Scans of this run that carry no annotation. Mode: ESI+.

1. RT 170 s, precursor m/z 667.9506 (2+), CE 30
M [4 to 15%]: [202.1071, 375.7675, 517.8589, 1152.7312]
S [15 to 50%]: [184.0734, 184.1700, 476.3167, 517.3552, 1151.7294]
VS [over 50%]: [667.9510]

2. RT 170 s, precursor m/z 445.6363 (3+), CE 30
S [15 to 50%]: [202.1072, 278.8454, 279.2997, 335.2288, 432.2570, 576.3669, 766.4243]
VS [over 50%]: [334.7292, 445.6380, 585.3746]

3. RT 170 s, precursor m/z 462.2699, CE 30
S [15 to 50%]: [62.0557]
VS [over 50%]: [59.0603, 88.1120, 102.1275, 123.0800, 266.3097, 311.6743, 359.2845]

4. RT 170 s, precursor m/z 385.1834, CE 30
VS [over 50%]: [88.1118, 97.0650, 109.0649, 123.0802, 123.1164]

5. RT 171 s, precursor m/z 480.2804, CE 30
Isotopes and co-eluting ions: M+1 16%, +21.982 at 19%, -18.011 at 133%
VS [over 50%]: [52.8639, 88.1118, 189.5575, 261.4064]

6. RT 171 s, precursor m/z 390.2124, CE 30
S [15 to 50%]: [127.0760, 149.0231, 216.0498]
VS [over 50%]: [88.1120, 169.0858]

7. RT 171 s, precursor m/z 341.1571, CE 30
VS [over 50%]: [64.9350, 97.0651, 115.0748, 209.0806]

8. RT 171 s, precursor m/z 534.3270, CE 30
VS [over 50%]: [61.1652, 63.4185, 63.7847, 71.8315, 72.5615, 77.2339, 184.0735, 204.7257, 290.2070, 326.4541]

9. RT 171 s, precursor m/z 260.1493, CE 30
VS [over 50%]: [68.0073, 69.7555, 128.7842, 169.0878, 219.2562]

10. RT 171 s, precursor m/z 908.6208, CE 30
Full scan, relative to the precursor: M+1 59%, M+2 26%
M [4 to 15%]: [150.8198, 166.1596, 210.2233, 216.1229, 298.2002, 581.3828, 776.5824, 825.3331]
VS [over 50%]: [184.0731, 908.6220]

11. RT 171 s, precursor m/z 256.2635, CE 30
M [4 to 15%]: [52.3814, 56.4350, 87.2574, 104.2332]
S [15 to 50%]: [111.0440]
VS [over 50%]: [256.2635]

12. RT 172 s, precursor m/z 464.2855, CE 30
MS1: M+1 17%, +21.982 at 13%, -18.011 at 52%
VS [over 50%]: [64.0281, 77.9473, 121.1023, 273.0580, 273.1018, 363.1672, 390.2422]

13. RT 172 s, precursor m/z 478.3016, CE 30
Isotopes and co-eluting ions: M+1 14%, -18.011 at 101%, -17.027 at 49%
VS [over 50%]: [59.0602, 96.9998, 97.0646, 99.0437]

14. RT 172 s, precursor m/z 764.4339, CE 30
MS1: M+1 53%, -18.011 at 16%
W [up to 4%]: [86.0969, 500.2290, 747.1030]
M [4 to 15%]: [674.4006, 764.4285]
VS [over 50%]: [184.0732]

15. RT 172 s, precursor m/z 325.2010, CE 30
VS [over 50%]: [87.9861, 109.1012, 123.0419, 123.0805, 131.1741, 142.0034, 169.0871, 183.2154, 230.7562, 245.8659]

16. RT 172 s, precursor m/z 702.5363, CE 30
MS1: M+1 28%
M [4 to 15%]: [142.8888, 177.1133, 185.0772, 623.7220]
S [15 to 50%]: [89.0597, 133.0863]
VS [over 50%]: [184.0731]

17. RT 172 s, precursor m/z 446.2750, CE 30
S [15 to 50%]: [74.0955, 86.9219, 102.1276, 128.1042, 209.1856]
VS [over 50%]: [88.1120, 102.0912, 123.1168, 202.1085]

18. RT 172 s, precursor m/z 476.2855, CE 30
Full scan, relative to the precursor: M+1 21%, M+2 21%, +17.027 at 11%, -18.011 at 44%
VS [over 50%]: [52.4766, 60.4617, 67.8201, 88.1119, 99.6604, 347.9749, 371.4206]

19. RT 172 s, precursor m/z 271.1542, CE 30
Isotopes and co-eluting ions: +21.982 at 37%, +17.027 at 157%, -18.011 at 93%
VS [over 50%]: [97.3753, 99.3732, 250.9277]

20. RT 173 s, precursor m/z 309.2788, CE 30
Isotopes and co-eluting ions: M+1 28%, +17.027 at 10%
S [15 to 50%]: [69.0700, 123.0799, 149.1322, 151.1483, 167.1426]
VS [over 50%]: [95.0854, 109.1010, 123.1172, 137.1328, 309.2805]

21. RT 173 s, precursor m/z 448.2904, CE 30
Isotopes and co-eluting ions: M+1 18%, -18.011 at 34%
S [15 to 50%]: [57.7984, 66.9463, 73.1684, 108.5177, 113.0590, 164.3484, 259.5749, 410.6436]
VS [over 50%]: [88.1119]

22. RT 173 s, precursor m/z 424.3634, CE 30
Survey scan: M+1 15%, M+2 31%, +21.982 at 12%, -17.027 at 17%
S [15 to 50%]: [57.0700, 95.0849, 109.1011, 184.0748, 289.2369]
VS [over 50%]: [71.0855, 85.1012, 89.0598, 133.0863, 239.1487]

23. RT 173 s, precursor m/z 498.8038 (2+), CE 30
M [4 to 15%]: [202.1076, 217.1269]
S [15 to 50%]: [123.1167, 284.6851, 285.1868, 485.2887, 498.8047, 699.4082]
VS [over 50%]: [216.1232, 391.7443]

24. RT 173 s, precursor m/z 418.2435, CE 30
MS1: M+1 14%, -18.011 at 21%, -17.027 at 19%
S [15 to 50%]: [59.0602, 72.9508, 346.9264]
VS [over 50%]: [74.0963, 88.1118]

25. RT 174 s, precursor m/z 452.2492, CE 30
S [15 to 50%]: [382.3287]
VS [over 50%]: [86.0523, 88.1121, 89.0599, 92.9955, 99.0439, 429.3824, 432.5082]

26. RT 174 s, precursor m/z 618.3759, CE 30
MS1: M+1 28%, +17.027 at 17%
W [up to 4%]: [167.0033, 248.1170]
M [4 to 15%]: [88.1120]
VS [over 50%]: [184.0731]

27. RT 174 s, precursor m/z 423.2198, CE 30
VS [over 50%]: [54.8285, 55.1728, 55.4060, 77.5686, 82.6226, 99.0647, 172.2878, 221.4283, 271.7834, 409.3177]

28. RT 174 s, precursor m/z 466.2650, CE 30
M [4 to 15%]: [97.0645, 123.0805, 125.9940]
VS [over 50%]: [325.2732]

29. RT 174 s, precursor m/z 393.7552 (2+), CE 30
S [15 to 50%]: [88.1118, 102.0912, 123.0809, 123.1168, 195.1226, 216.7400, 393.7570, 585.3766, 586.3735]
VS [over 50%]: [120.0573]

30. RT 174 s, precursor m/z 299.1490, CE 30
VS [over 50%]: [114.6373, 270.4912, 299.1454]

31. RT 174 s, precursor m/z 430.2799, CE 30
S [15 to 50%]: [52.0106, 78.9604, 251.7695, 411.2047]
VS [over 50%]: [88.1118]

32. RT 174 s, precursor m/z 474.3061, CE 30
VS [over 50%]: [56.0297, 88.1119, 93.9416, 239.9918]

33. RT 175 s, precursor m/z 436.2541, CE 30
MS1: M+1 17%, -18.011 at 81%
VS [over 50%]: [74.0966, 99.0449, 233.9943, 248.1977]

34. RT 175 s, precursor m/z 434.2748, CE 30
S [15 to 50%]: [59.0604, 97.0650, 121.8786, 131.0907, 207.2201]
VS [over 50%]: [74.0964, 88.1120]

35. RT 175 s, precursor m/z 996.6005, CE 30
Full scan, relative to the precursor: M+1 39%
M [4 to 15%]: [159.0644, 166.1596, 285.1810, 499.3026]
S [15 to 50%]: [123.1169, 298.2010, 581.3810, 782.4819]
VS [over 50%]: [216.1230, 996.6002]

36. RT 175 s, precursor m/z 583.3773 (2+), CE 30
M [4 to 15%]: [202.1077, 334.7267]
S [15 to 50%]: [123.1169, 184.1692, 432.7831, 476.3146, 533.3323, 868.5552]
VS [over 50%]: [216.1229, 583.3777]

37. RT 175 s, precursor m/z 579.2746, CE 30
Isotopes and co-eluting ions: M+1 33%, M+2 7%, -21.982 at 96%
W [up to 4%]: [229.0890]
M [4 to 15%]: [184.0737, 561.2634]
VS [over 50%]: [579.2740]

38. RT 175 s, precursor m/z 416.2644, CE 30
S [15 to 50%]: [74.0965, 102.0758, 109.1020, 123.0815, 270.8994, 390.1861]
VS [over 50%]: [88.1121, 102.1270, 119.0845, 120.0893]

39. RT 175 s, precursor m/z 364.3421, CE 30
S [15 to 50%]: [57.0334, 113.0604, 156.8671]
VS [over 50%]: [97.0646, 99.0441, 115.0757]

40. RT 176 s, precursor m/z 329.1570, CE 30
VS [over 50%]: [97.6985, 98.7778, 112.4153, 165.1965, 255.1223, 329.1541]

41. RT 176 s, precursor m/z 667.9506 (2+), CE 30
M [4 to 15%]: [385.2690, 476.3184, 618.4096, 868.5487, 1151.7306]
S [15 to 50%]: [184.1697, 517.3560, 517.8556, 617.9070]
VS [over 50%]: [667.9505]

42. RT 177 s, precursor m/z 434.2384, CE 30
S [15 to 50%]: [134.0416, 180.0359]
VS [over 50%]: [59.0604, 88.1120]

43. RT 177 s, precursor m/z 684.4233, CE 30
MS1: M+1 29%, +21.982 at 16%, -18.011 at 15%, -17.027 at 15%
W [up to 4%]: [86.0963, 184.0522, 199.9645, 684.4259]
VS [over 50%]: [184.0733]

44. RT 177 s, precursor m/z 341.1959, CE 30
VS [over 50%]: [121.1005, 209.0800]

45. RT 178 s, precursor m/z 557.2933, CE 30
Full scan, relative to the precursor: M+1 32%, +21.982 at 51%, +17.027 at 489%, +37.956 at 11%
M [4 to 15%]: [133.0648]
VS [over 50%]: [119.0854]

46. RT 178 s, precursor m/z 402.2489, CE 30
VS [over 50%]: [283.2632]

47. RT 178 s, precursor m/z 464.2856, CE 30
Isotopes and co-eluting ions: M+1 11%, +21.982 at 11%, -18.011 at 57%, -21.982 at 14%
VS [over 50%]: [88.1119, 97.0647, 124.0409, 227.7822, 316.6974, 431.0743]

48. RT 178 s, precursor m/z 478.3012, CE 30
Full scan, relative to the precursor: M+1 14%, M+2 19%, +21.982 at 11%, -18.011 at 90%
VS [over 50%]: [51.3961, 59.0603, 269.5918]

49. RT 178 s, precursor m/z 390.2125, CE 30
S [15 to 50%]: [58.3944, 73.4108]
VS [over 50%]: [58.8793, 88.1120, 101.0884, 149.0232]

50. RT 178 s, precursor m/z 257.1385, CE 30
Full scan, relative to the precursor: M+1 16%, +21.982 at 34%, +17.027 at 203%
VS [over 50%]: [187.8242]

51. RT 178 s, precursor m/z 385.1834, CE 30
VS [over 50%]: [50.0315, 80.9155, 88.1121, 95.0853, 97.0642, 99.0446]

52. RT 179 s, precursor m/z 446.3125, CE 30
S [15 to 50%]: [102.0911, 102.1278, 184.1703, 202.1088, 315.2156, 335.2274, 412.2658]
VS [over 50%]: [88.1121, 123.1172, 334.7285]

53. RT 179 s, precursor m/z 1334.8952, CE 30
M [4 to 15%]: [166.1585, 285.1819, 385.2711, 467.3492, 668.4504, 750.5310, 951.6316, 1033.7009]
VS [over 50%]: [184.1695, 1334.8964]

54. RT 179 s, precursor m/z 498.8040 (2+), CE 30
M [4 to 15%]: [291.1935]
S [15 to 50%]: [123.1168, 202.1074, 284.6823, 391.7444, 392.2463, 485.2864, 498.7986, 699.4055]
VS [over 50%]: [216.1230]

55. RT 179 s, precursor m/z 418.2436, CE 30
S [15 to 50%]: [61.9603, 78.0067, 168.1029]
VS [over 50%]: [59.0607, 74.0967, 88.1119, 99.0441, 123.0812]

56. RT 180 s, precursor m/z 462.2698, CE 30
S [15 to 50%]: [62.0136, 113.0596, 123.1165, 157.0853, 196.0432, 269.0383, 334.7311]
VS [over 50%]: [88.1120, 102.1273]

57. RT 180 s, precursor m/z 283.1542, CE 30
VS [over 50%]: [202.1965, 256.2304, 283.1517]

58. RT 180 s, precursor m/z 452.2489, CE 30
S [15 to 50%]: [99.0436, 144.8706, 186.1127]
VS [over 50%]: [97.0647, 133.0858]

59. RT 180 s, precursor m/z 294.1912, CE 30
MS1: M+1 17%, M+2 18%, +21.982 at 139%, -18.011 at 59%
VS [over 50%]: [67.4671, 94.3725, 108.5197, 192.7941, 207.6957]

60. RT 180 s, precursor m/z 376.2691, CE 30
S [15 to 50%]: [101.0594, 115.0759, 188.7898, 203.9463, 207.9263, 338.6928, 370.1603]
VS [over 50%]: [88.1119, 97.0649, 99.0441]

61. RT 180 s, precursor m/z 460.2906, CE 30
S [15 to 50%]: [59.0604, 88.1122, 157.0865]
VS [over 50%]: [119.0857]

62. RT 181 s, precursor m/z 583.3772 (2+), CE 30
M [4 to 15%]: [476.8189]
S [15 to 50%]: [123.1167, 184.1695, 334.7276, 375.7666, 432.7826, 476.3169, 868.5536]
VS [over 50%]: [216.1230, 583.3775]

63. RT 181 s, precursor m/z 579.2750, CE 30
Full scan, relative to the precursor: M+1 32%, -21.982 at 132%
W [up to 4%]: [120.9135, 218.7675, 450.8392]
M [4 to 15%]: [184.0737, 561.2655]
VS [over 50%]: [579.2752]

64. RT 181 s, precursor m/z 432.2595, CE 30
S [15 to 50%]: [59.0604, 74.0965, 123.0800]
VS [over 50%]: [88.1121, 119.0855]

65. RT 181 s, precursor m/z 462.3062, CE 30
S [15 to 50%]: [95.0855, 99.0442, 271.1746]
VS [over 50%]: [88.1120]

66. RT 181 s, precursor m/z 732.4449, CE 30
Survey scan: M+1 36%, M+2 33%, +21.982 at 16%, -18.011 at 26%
W [up to 4%]: [86.0966, 104.1075, 184.0521, 184.0953, 459.3112, 583.3032, 732.4421]
VS [over 50%]: [184.0733]

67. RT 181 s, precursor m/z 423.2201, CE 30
VS [over 50%]: [52.0552, 59.0604, 78.0315, 136.0213]

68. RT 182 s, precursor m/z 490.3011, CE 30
VS [over 50%]: [55.0103, 88.1125, 97.0647, 354.7741]

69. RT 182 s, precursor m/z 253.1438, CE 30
VS [over 50%]: [60.3178, 115.0761, 125.8104, 152.7023]

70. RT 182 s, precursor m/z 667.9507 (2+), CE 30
M [4 to 15%]: [375.7661, 385.2702, 476.3187, 618.4072, 868.5535]
S [15 to 50%]: [184.1693, 517.3555, 517.8585, 617.9065]
VS [over 50%]: [667.9506]

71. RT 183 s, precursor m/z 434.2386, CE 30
S [15 to 50%]: [57.9846, 97.0646, 109.1005, 294.6838, 294.7248]
VS [over 50%]: [88.1119]

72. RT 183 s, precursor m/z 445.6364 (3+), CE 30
S [15 to 50%]: [284.1891, 285.1842, 335.2310, 485.2939, 782.5041]
VS [over 50%]: [284.6846, 334.7283, 412.2772, 445.6388, 585.3763]

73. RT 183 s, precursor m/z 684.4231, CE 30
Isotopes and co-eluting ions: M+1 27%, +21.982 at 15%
W [up to 4%]: [86.0962, 185.0763, 406.4289, 430.2075, 501.3239]
M [4 to 15%]: [684.4332]
VS [over 50%]: [184.0732]

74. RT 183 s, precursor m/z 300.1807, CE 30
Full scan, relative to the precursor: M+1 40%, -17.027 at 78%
VS [over 50%]: [75.6932, 112.3849, 182.2685, 226.4488]

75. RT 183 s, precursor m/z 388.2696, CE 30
S [15 to 50%]: [163.0583, 169.0864, 184.0727]
VS [over 50%]: [88.1120]

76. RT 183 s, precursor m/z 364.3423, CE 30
S [15 to 50%]: [93.0707, 104.9926, 113.0591, 208.8566]
VS [over 50%]: [97.0653, 99.0440]

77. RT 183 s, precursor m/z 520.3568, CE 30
S [15 to 50%]: [99.0440, 363.1752]
VS [over 50%]: [88.1120, 102.0547, 184.0757, 419.2343]

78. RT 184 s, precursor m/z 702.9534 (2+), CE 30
M [4 to 15%]: [485.2863, 595.8942]
S [15 to 50%]: [166.1587, 202.1076, 216.1232, 298.2012, 312.7141, 1107.7057]
VS [over 50%]: [184.0732, 702.9547]

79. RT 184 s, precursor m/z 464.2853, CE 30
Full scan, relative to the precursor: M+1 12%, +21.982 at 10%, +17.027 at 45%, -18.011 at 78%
S [15 to 50%]: [159.0647, 169.8979]
VS [over 50%]: [87.0069, 88.1121, 99.0438, 123.0815]

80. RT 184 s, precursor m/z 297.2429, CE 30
S [15 to 50%]: [80.9304, 88.9303, 111.9632, 123.0795, 194.2188]
VS [over 50%]: [297.2390]

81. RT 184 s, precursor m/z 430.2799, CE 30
S [15 to 50%]: [63.0777, 81.0699, 83.9260, 158.8889, 244.2637]
VS [over 50%]: [88.1121]

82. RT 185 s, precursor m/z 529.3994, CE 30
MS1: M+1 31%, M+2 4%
VS [over 50%]: [184.0732]

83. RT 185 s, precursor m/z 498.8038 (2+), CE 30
S [15 to 50%]: [123.1165, 202.1066, 284.6834, 285.1853, 391.7427, 392.2441, 485.2874, 498.8029, 699.4010]
VS [over 50%]: [216.1228]

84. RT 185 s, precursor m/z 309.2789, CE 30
S [15 to 50%]: [59.0275, 97.1013, 120.8566]
VS [over 50%]: [109.1012, 123.0812, 123.1164, 149.1322, 179.1792, 197.1903, 309.2803]

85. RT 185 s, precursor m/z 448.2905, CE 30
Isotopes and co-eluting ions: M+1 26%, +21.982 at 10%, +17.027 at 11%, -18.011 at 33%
S [15 to 50%]: [57.1119, 58.7974, 70.1330, 166.9460, 172.3777]
VS [over 50%]: [88.1119]

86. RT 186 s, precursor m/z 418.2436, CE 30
VS [over 50%]: [59.0604, 74.0966, 88.1120, 123.0805]

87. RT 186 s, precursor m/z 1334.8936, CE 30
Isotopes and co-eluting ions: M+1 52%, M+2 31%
M [4 to 15%]: [166.1595, 285.1801, 385.2702, 467.3486, 668.4446, 750.5259, 951.6290, 1033.7097]
S [15 to 50%]: [184.1696]
VS [over 50%]: [1334.8918]

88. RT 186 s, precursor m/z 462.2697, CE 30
S [15 to 50%]: [59.0605, 97.0648, 102.1283, 257.2787, 343.8353]
VS [over 50%]: [88.1121]

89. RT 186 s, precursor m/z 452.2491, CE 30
S [15 to 50%]: [315.0578, 421.4710]
VS [over 50%]: [64.0046, 89.0600, 123.1169, 123.9650, 133.0857, 267.0886, 300.2458]

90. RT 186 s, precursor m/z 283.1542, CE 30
VS [over 50%]: [85.1018, 122.8934, 123.0802, 140.9989, 283.1512]

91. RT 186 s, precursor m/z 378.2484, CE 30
S [15 to 50%]: [57.0334, 101.0594, 111.0806, 113.0598, 123.0802, 184.0743, 315.8194]
VS [over 50%]: [97.0646, 99.0440]

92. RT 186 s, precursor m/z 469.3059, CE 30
S [15 to 50%]: [58.9756, 59.0604, 84.0805, 123.0800, 216.1239, 284.1823, 285.1848]
VS [over 50%]: [123.1167, 202.1082, 312.7164]

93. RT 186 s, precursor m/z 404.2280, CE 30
S [15 to 50%]: [86.9308, 90.8937, 97.0647, 284.2681]
VS [over 50%]: [88.1123]

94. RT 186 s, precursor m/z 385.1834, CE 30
VS [over 50%]: [78.0092, 88.1124, 97.0643, 137.0581]

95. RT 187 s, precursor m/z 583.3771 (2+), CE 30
M [4 to 15%]: [533.3328]
S [15 to 50%]: [123.1167, 184.1694, 202.1073, 375.7669, 432.7827, 476.3170, 868.5531]
VS [over 50%]: [216.1230, 583.3773]

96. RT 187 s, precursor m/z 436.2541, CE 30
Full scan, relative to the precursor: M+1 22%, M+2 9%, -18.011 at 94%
VS [over 50%]: [99.0437, 101.8582, 113.0593, 123.0812, 384.0100]

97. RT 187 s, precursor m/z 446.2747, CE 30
S [15 to 50%]: [102.1278, 120.0977, 123.1160, 184.1347, 285.1810]
VS [over 50%]: [88.1121, 202.1071, 334.7282]

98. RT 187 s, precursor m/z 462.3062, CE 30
S [15 to 50%]: [72.0359, 137.1196]
VS [over 50%]: [88.1121, 97.0645, 99.0437]

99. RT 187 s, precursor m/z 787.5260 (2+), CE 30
M [4 to 15%]: [184.1702, 202.1078, 423.3222, 476.3209, 637.4330, 1152.7373]
S [15 to 50%]: [341.2439, 617.9071]
VS [over 50%]: [184.0732, 787.5267]

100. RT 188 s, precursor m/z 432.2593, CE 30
S [15 to 50%]: [53.0341, 93.9762, 169.0865, 203.0215, 251.7375, 278.7238, 323.1748, 407.2553]
VS [over 50%]: [88.1121, 119.0856]

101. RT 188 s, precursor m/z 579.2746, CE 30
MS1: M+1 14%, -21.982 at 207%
M [4 to 15%]: [184.0741, 310.0643, 312.0416, 513.1955, 560.4458]
VS [over 50%]: [579.2726]

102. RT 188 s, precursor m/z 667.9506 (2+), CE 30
M [4 to 15%]: [202.1074, 375.7670, 517.8570, 618.4105, 868.5496]
S [15 to 50%]: [184.1692, 476.3182, 517.3570, 617.9046]
VS [over 50%]: [667.9514]

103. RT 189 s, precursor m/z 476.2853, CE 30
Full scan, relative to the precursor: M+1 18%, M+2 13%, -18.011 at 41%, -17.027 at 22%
VS [over 50%]: [59.0603, 88.1120, 97.0648, 99.0437, 305.6790]

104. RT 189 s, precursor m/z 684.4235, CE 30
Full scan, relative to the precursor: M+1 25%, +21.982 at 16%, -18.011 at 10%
W [up to 4%]: [86.0963, 290.9400, 528.3380, 576.2898]
M [4 to 15%]: [684.4260]
VS [over 50%]: [184.0733]

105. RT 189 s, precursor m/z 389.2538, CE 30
S [15 to 50%]: [103.9507, 216.1222, 291.0494]
VS [over 50%]: [59.0605, 88.1123, 123.1175, 143.0942, 202.1071]

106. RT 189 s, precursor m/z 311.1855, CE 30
S [15 to 50%]: [97.1013, 106.1215, 165.1635]
VS [over 50%]: [69.0702, 83.0853, 95.0851, 109.1012, 111.1167, 123.1169, 151.1481]

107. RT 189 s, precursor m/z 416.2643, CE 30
S [15 to 50%]: [88.1120, 119.0854, 120.0886]
VS [over 50%]: [283.2621]

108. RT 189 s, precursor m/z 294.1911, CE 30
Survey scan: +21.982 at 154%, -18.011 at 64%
VS [over 50%]: [67.0943, 114.8621, 231.8569, 282.1564]

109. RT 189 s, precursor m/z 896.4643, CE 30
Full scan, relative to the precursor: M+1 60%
M [4 to 15%]: [97.0289, 155.1068, 522.6169, 713.4504]
S [15 to 50%]: [395.2068]
VS [over 50%]: [184.0732, 225.1124]

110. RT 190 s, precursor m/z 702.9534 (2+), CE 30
M [4 to 15%]: [166.1591, 298.2016, 341.2429, 541.3444, 1107.7013]
S [15 to 50%]: [202.1071, 216.1232, 312.7139]
VS [over 50%]: [184.0732, 702.9526]

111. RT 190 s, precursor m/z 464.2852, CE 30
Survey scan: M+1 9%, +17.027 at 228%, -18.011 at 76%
VS [over 50%]: [88.1122, 157.1367, 267.6312, 403.6414]

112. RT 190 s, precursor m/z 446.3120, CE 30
S [15 to 50%]: [97.0648, 115.0280, 216.1241, 222.2578, 284.6839, 334.7245, 335.2293]
VS [over 50%]: [88.1120]

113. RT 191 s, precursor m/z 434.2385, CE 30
S [15 to 50%]: [59.0602, 97.0652, 121.1011, 163.9459]
VS [over 50%]: [88.1119, 99.0436]

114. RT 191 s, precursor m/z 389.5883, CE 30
S [15 to 50%]: [120.0867, 143.0945, 202.1081, 284.6841, 313.1140]
VS [over 50%]: [59.0604, 88.1122, 123.1170]

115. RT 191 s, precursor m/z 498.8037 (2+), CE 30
M [4 to 15%]: [291.1935, 485.2858]
S [15 to 50%]: [123.1166, 202.1073, 284.6832, 392.2450, 498.8037, 699.4058]
VS [over 50%]: [216.1229, 391.7436]

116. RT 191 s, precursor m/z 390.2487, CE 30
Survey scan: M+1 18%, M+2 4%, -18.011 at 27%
S [15 to 50%]: [96.8466, 107.4107, 119.3132, 169.0847, 203.6330]
VS [over 50%]: [88.1117, 149.0236]

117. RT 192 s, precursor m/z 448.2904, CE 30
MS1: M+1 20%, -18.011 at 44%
S [15 to 50%]: [62.0007, 111.8731, 223.1485, 323.9492, 421.2592]
VS [over 50%]: [88.1121]

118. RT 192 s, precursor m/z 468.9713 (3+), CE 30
S [15 to 50%]: [212.1660, 284.6865, 391.7451, 541.3517]
VS [over 50%]: [202.1081, 216.1224, 283.1762, 312.7157, 397.6027, 468.9717]

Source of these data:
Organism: Caenorhabditis elegans
Instrument: Thermo Orbitrap ID-X Tribrid
Medium: NGM plates with OP50, 51 mM NaCl
Time: day 1 adult
Method: positive mode lipidomics, C18
Material: whole worms (day 1 adults)
Genotype: osm-8(dr170) mutant
Sample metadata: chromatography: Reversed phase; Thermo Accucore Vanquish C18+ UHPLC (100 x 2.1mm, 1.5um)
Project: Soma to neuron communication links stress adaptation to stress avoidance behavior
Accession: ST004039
